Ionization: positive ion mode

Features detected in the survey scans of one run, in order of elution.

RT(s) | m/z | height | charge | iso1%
225 | 100.506 | 1.0e1 | - | -
225 | 728.190 | 1.4e1 | - | -
225 | 114.969 | 1.1e1 | - | -
227 | 743.204 | 2.2e1 | - | -
227 | 288.024 | 1.3e1 | - | -
227 | 139.023 | 1.0e1 | - | -
228 | 609.101 | 4.2e1 | - | -
228 | 1193.289 | 2.3e1 | - | -
228 | 1164.301 | 2.3e1 | - | -
228 | 318.032 | 2.2e1 | - | -
228 | 629.137 | 1.8e1 | - | -
228 | 1765.421 | 1.8e1 | - | -
228 | 678.083 | 1.2e1 | - | -
228 | 684.080 | 1.0e1 | - | -
228 | 608.612 | 5.5e1 | - | -
228 | 600.111 | 3.6e1 | - | -
228 | 1773.430 | 3.5e1 | - | -
228 | 724.065 | 2.4e1 | - | -
228 | 619.108 | 2.1e1 | - | -
228 | 598.161 | 1.7e1 | - | -
228 | 601.121 | 1.4e1 | - | -
229 | 1794.357 | 2.9e1 | - | -
229 | 1186.262 | 1.1e1 | - | -
229 | 634.554 | 2.1e1 | - | -
229 | 924.130 | 1.5e1 | 2 | 167
230 | 727.209 | 4.9e1 | - | -
230 | 113.962 | 4.6e1 | - | -
230 | 728.181 | 1.6e1 | - | -
230 | 114.969 | 1.1e1 | - | -
230 | 156.966 | 1.0e1 | - | -
231 | 141.957 | 2.7e1 | - | -
232 | 409.179 | 4.5e1 | - | -
232 | 600.616 | 2.4e1 | - | -
233 | 1198.227 | 3.4e1 | 1 | 61
233 | 600.101 | 3.3e1 | - | -
233 | 588.144 | 2.4e1 | - | -
233 | 302.207 | 1.3e1 | - | -
233 | 1726.472 | 1.1e1 | - | -
233 | 548.151 | 4.5e1 | - | -
233 | 330.548 | 1.5e1 | - | -
234 | 566.982 | 1.5e1 | - | -
234 | 723.089 | 4.4e1 | - | -
235 | 113.965 | 4.8e1 | - | -
235 | 463.183 | 3.9e1 | - | -
235 | 755.057 | 1.2e1 | - | -
236 | 545.030 | 3.6e1 | - | -
236 | 333.037 | 3.1e1 | - | -
236 | 1273.226 | 1.6e1 | - | -
237 | 158.003 | 1.2e1 | - | -
238 | 422.162 | 5.3e1 | - | -
238 | 758.231 | 1.1e1 | - | -
239 | 169.982 | 1.3e1 | - | -
240 | 337.054 | 5.0e1 | - | -
240 | 145.935 | 1.5e1 | - | -
240 | 112.959 | 1.2e1 | - | -
242 | 209.155 | 4.7e1 | - | -
242 | 653.315 | 5.0e1 | - | -
243 | 900.634 | 2.9e1 | - | -
244 | 445.111 | 4.2e1 | - | -
244 | 1716.454 | 2.7e1 | - | -
244 | 1977.004 | 1.7e1 | - | -
245 | 664.069 | 5.3e1 | - | -
245 | 959.157 | 3.5e1 | - | -
245 | 528.032 | 1.0e1 | - | -
246 | 361.055 | 3.6e1 | - | -
246 | 436.012 | 3.4e1 | - | -
246 | 733.049 | 2.3e1 | - | -
246 | 293.062 | 3.0e1 | - | -
246 | 480.010 | 1.3e1 | - | -
247 | 471.084 | 5.3e1 | - | -
248 | 447.093 | 2.8e1 | - | -
248 | 431.103 | 3.7e1 | - | -
249 | 112.017 | 1.2e1 | - | -
249 | 773.186 | 5.1e1 | 1 | 51
249 | 592.104 | 3.5e1 | - | -
249 | 330.549 | 3.2e1 | - | -
249 | 569.170 | 2.3e1 | - | -
249 | 691.307 | 1.1e1 | - | -
250 | 1182.227 | 5.0e1 | - | -
250 | 592.616 | 3.3e1 | - | -
250 | 603.109 | 2.4e1 | - | -
250 | 310.036 | 2.3e1 | 1 | 30
250 | 610.262 | 3.9e1 | - | -
250 | 1184.220 | 2.1e1 | - | -
250 | 900.634 | 1.6e1 | - | -
251 | 303.142 | 2.9e1 | - | -
252 | 169.978 | 1.2e1 | - | -
252 | 115.963 | 1.2e1 | - | -
252 | 139.027 | 1.0e1 | - | -
252 | 593.138 | 2.2e1 | - | -
252 | 110.018 | 1.1e1 | - | -
254 | 128.953 | 4.5e1 | - | -
255 | 592.258 | 1.6e1 | - | -
256 | 130.970 | 5.3e1 | - | -
256 | 114.968 | 1.2e1 | - | -
257 | 141.961 | 2.9e1 | - | -
257 | 648.574 | 1.6e1 | - | -
257 | 145.930 | 1.0e1 | - | -
258 | 552.314 | 2.4e1 | - | -
258 | 435.211 | 1.9e1 | - | -
